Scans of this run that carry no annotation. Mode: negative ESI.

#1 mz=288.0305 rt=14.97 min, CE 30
mz,intensity
59.014,100
203.973,16
227.973,17
228.981,4

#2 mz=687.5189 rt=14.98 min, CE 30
mz,intensity
239.202,38
267.233,100

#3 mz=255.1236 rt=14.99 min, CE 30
mz,intensity
255.086,1
255.124,1
255.161,1
255.197,11
255.232,100
255.259,1

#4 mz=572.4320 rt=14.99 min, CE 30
mz,intensity
61.988,25
67.062,19
258.320,18
548.983,18
572.437,100

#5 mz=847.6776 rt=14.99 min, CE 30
mz,intensity
168.043,45
269.248,14
270.254,6
281.249,5
295.264,19
296.267,11
657.595,4
773.431,3
773.615,100
774.620,10

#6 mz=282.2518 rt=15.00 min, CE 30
mz,intensity
57.546,6
81.426,6
217.782,6
222.218,7
282.251,100

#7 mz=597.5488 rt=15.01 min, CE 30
mz,intensity
68.298,76
83.273,85
98.966,100
183.588,96
280.057,95

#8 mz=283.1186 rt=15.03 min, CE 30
mz,intensity
282.252,2
283.157,1
283.197,2
283.264,100

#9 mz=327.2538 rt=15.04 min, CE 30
mz,intensity
59.014,27
86.983,17
106.122,15
113.060,25
120.151,14
287.252,19
327.257,100

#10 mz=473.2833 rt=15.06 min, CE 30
mz,intensity
59.014,24
87.009,8
227.172,5
473.283,100

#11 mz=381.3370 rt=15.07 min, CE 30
mz,intensity
83.162,20
85.889,18
89.765,17
94.162,17
103.157,16
139.055,17
381.337,100

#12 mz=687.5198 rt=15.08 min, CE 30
mz,intensity
132.129,100
153.872,89
640.524,96
684.482,93

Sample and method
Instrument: Thermo Orbitrap ID-X Tribrid
Run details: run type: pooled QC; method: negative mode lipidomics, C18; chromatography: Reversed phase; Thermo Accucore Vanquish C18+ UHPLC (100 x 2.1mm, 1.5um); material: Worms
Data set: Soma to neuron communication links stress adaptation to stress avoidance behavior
